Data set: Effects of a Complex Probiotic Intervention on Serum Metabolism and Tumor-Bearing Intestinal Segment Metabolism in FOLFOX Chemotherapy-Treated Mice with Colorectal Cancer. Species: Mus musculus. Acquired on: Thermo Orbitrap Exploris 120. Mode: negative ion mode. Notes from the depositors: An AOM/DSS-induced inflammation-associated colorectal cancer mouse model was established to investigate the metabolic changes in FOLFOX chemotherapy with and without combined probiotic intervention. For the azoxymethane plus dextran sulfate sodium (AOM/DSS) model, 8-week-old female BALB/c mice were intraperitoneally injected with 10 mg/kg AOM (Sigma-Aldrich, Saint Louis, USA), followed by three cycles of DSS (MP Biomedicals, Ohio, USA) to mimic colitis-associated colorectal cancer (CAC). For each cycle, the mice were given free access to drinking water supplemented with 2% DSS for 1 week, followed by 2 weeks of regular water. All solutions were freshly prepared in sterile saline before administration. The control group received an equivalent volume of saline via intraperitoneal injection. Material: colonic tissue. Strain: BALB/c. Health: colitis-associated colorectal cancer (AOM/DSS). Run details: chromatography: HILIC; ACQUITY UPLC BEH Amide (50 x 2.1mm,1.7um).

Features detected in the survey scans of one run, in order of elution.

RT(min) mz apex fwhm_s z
2.35 286.140 1.6e5 4 -
2.35 449.157 1.6e5 5 -
2.35 480.272 1.6e5 3 -
2.36 285.093 1.8e6 4 1
2.36 621.302 1.2e6 3 1
2.36 578.344 1.1e6 3 1
2.36 162.055 9.7e5 4 1
2.36 291.022 8.6e5 4 1
2.36 222.097 8.5e5 4 1
2.36 288.048 7.4e5 4 1
2.36 236.078 6.5e5 4 -
2.36 306.996 4.4e5 4 -
2.36 117.055 4.3e5 5 -
2.36 304.022 3.0e5 4 -
2.36 258.074 3.0e5 4 -
2.36 576.329 2.7e5 3 -
2.36 299.073 2.4e5 5 -
2.36 704.266 2.0e5 6 -
2.36 101.060 1.9e5 4 -
2.36 701.289 1.8e5 3 -
2.36 310.031 1.6e5 5 -
2.36 413.097 1.6e5 3 -
2.36 720.239 1.5e5 3 -
2.36 364.034 1.5e5 3 -
2.37 520.266 7.3e5 3 1
2.37 597.303 5.9e5 3 1
2.37 495.271 4.7e5 4 1
2.37 552.329 2.8e5 3 -
2.37 435.080 1.9e5 3 -
2.38 550.313 8.7e5 3 1
2.38 572.297 4.1e5 3 -
2.39 166.036 1.6e6 4 1
2.39 595.287 7.8e5 3 1
2.39 538.313 3.2e5 3 -
2.39 229.032 2.1e5 5 -
2.39 253.092 1.7e5 5 -
2.39 548.298 1.7e5 3 -
2.40 562.253 1.2e6 3 1
2.40 609.275 1.1e6 3 1
2.40 625.248 8.5e5 3 1
